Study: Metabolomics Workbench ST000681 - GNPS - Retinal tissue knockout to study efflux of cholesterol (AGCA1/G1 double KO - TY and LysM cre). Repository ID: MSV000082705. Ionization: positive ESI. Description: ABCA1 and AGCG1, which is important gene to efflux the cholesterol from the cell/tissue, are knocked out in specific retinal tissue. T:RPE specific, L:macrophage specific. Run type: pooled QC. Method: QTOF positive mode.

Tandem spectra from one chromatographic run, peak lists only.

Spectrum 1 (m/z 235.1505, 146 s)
strong (>30%): 57.0726 179.1069 220.1209
medium (5-30%): 57.0826 117.0647 205.0995

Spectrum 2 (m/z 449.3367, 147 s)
strong (>30%): 59.0627 220.1221 235.1461 331.2117 367.2677 384.3373
medium (5-30%): 175.1316 195.1257 205.1010 235.1691 279.0976 302.1372 339.2180 366.2288 366.2543 366.2746 380.2411 380.2881 384.2810 384.2977 384.3755 449.3364

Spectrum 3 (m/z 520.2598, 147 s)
strong (>30%): 283.1737 496.4199
medium (5-30%): 321.0278 377.0918 433.1505 443.2528 461.2621 479.3895 503.2311 504.3054 520.2602
weak (<5%): 133.0864 147.0205 165.0303 177.1101 195.1250 239.1434 335.1787 341.3030 469.3503 503.2998 504.3826

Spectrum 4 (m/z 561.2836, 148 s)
strong (>30%): 283.1755 377.0939 496.4224 503.2273 552.3228 561.2812
medium (5-30%): 59.0631 321.0341 433.1605 443.2578 461.2634 461.2880 477.2263 479.3953 503.2573 504.3088 504.3727 520.3735 552.3569 552.4134
weak (<5%): 504.3961 535.2972

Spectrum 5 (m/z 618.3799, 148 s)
strong (>30%): 219.1739 220.1773 583.3884 584.3866
medium (5-30%): 88.1126 567.4475 584.4726 618.3758
weak (<5%): 119.0873 163.1127 164.1142 177.1110 203.1441 204.1478 371.2235 511.2918 561.3899 567.3727

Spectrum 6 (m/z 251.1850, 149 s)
strong (>30%): 59.0510 121.0251 149.0225 175.1342
medium (5-30%): 57.0358 149.0602 177.0485 205.1173 251.1867
weak (<5%): 117.0975

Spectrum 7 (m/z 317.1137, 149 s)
strong (>30%): 256.2622
medium (5-30%): 149.0219 163.0713 239.1437 251.0369 251.1256 256.1242 256.1747 309.1911 309.2225 309.2858
weak (<5%): 59.0678 166.9904 173.1313 214.1455 251.0516 256.1581 256.2916 291.1968 300.2620 309.1349 309.1671

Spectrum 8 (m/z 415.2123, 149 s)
strong (>30%): 119.0857 256.2641 357.3000
medium (5-30%): 135.0844 239.1359 251.0413 309.1535 309.2432 309.2736 317.1089 317.1228 375.3007
weak (<5%): 88.1168 129.0599 175.1381 251.1822 309.1423 309.2112 315.2241 327.2170 359.1787 375.2247

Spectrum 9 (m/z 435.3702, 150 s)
strong (>30%): 256.2599 357.3005 433.1579
medium (5-30%): 135.0797 223.0510 239.1477 245.0039 317.1126 321.0348 375.1970 375.2660 375.2854 375.3160 377.0909 415.2017 415.2170 415.2721 415.3235 415.3455 416.2122 433.2634 433.3330

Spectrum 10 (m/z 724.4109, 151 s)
strong (>30%): 695.3597 724.4084
medium (5-30%): 88.1131 659.2877

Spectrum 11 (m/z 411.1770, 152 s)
strong (>30%): 342.3722 397.2936
medium (5-30%): 133.0643 149.0232 301.1457 391.2850 397.2024 411.1738
weak (<5%): 135.0841 181.1034 195.1243 251.0407 263.1263 279.1562 328.2260 342.1976 345.2261 391.2257 391.3132 391.3546 397.2304 397.3817

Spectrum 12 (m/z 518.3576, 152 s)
strong (>30%): 341.3047 413.3257 482.3228
medium (5-30%): 159.0651 342.3725 381.3021 397.2994 411.1723 441.3199 464.3130 518.3652
weak (<5%): 265.2544 301.1575 310.3094 313.2690 391.3034 397.2024 413.2679 482.4017 483.3712 483.3830 500.1940

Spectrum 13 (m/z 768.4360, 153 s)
strong (>30%): 675.2587
medium (5-30%): 132.1387 413.3252 482.3227 737.4097 768.4387
weak (<5%): 132.1124 341.3057 342.3728 381.3043 397.3026 411.1793 413.2595 464.3048 518.3577 637.2936 673.1030 675.3718 737.2827 737.3688

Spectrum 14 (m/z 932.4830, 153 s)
strong (>30%): 637.3053 654.3313 675.2613
medium (5-30%): 581.2370 737.4031 768.4374 932.4816
weak (<5%): 132.1382 279.1614 341.3054 381.3017 413.3250 482.3259

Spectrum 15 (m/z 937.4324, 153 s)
strong (>30%): 637.3068 654.3331 659.2877 937.4397
medium (5-30%): 301.1409 581.2439 583.3856 638.3132 675.2596 932.4802
weak (<5%): 219.1738 279.1585 584.3879 655.3252 737.4078 768.4212 768.4547

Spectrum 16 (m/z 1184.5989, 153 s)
strong (>30%): 531.2744 1184.6027
medium (5-30%): 301.1411 397.2022 548.3004 637.3076 654.3340 659.2883 937.4434
weak (<5%): 119.0853 263.1275 307.1183 411.1798 532.2781 581.2450 583.3908 638.3132 675.2632 932.4852

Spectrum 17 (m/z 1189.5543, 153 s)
strong (>30%): 531.2752 553.2570 1184.6014 1189.5593
medium (5-30%): 548.3005 637.3069
weak (<5%): 307.1180 397.2022 411.1791 532.2806 554.2543 654.3325 659.2900 937.4393 1185.5951

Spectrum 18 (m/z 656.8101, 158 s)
strong (>30%): 581.2444 637.3070 639.3131 640.3163
medium (5-30%): 525.1811 527.1872 582.2477 583.2499 584.2530 638.3099 654.3325 656.8101
weak (<5%): 337.0245 338.0277 339.0286 393.0871 394.0911 395.0934 469.1191 526.1851 528.1903 648.2965

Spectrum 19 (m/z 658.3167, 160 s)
strong (>30%): 525.1801 581.2431 637.3066
medium (5-30%): 337.0233 393.0865 469.1181 641.3154
weak (<5%): 147.1164 239.0463 295.1102 413.0571 582.2444 583.2521 584.2581 585.2522 638.3122 639.3105 640.3111

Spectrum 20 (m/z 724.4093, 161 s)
strong (>30%): 724.4085
medium (5-30%): 88.1126 695.3583
weak (<5%): 722.0990

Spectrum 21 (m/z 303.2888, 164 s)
strong (>30%): 55.0565 59.0647 107.0692
medium (5-30%): 131.0822

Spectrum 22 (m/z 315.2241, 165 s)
strong (>30%): 303.1358 303.1561
medium (5-30%): 59.0576 59.0661 81.0715 88.1091 127.0846 134.9949 138.9635 149.0257 303.1749

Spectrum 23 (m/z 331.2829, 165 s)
strong (>30%): 309.2286 325.2734 326.2725
medium (5-30%): 149.0227 150.0291 175.1342 285.1718 314.1502 315.1721 315.2206 315.2368 325.1473 326.2072
weak (<5%): 59.0635 91.0533 92.0590 206.0878 257.2408 303.1489 313.2736 325.3248 326.3254

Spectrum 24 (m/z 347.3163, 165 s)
strong (>30%): 309.2275 325.2725 331.2103
medium (5-30%): 149.0226 150.0295 151.0949 313.2683 314.1414 315.1723 315.2268 326.2781 331.3365
weak (<5%): 69.0451 233.1763 303.1493 303.1670 308.2455 325.1939 325.3165 326.1809 326.2217 326.2571

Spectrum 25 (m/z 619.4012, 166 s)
strong (>30%): 531.2745 538.3860
medium (5-30%): 88.1126 184.0733 520.3786
weak (<5%): 89.0712 89.1161 119.0865 263.1291 283.2613 355.3206 397.1971 411.1898 532.2817

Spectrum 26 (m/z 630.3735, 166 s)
strong (>30%): 531.2744 538.3890 619.3768
medium (5-30%): 119.0849 397.2009 520.3768
weak (<5%): 100.1102 133.0637 184.0716 205.1334 263.1254 283.2668 307.1200 341.2484 411.1823 520.3990 532.2789 536.7018 538.2956 538.4512 619.2823 619.4576

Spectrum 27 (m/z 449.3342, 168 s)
strong (>30%): 59.0625 319.2843 405.3591 422.3829 449.3379
medium (5-30%): 151.0962 422.3264
weak (<5%): 257.2486 301.1440 301.2708 318.2782 339.2307 387.3288 405.2455 405.2942 422.2140 422.2392 422.2876 432.3195

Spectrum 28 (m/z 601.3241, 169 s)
strong (>30%): 71.0614 319.2839 449.3417 601.3289
medium (5-30%): 405.3609 416.2600 422.3864
weak (<5%): 59.0616 133.0859 221.1358 301.1439 415.2598 415.2818 422.3194 426.3283 449.1311 449.1646 449.2103 449.2431 449.2649 541.2472 584.4161

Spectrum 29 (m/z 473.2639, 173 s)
strong (>30%): 294.3158 466.3283 473.2659
medium (5-30%): 59.0626 312.3255 358.2961 358.3655 448.3200 466.4057
weak (<5%): 88.1142 239.1467 292.9845 298.2740 337.2267 341.0881 341.1035 341.2961 392.2916 423.2900 449.3843

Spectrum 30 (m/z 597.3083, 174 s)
strong (>30%): 539.2556 597.3084
medium (5-30%): 59.0625
weak (<5%): 159.0799 175.0153 231.0775 253.1194 455.1376 466.3268 473.2656 483.1925 537.2827 539.3860 539.4233 595.4070
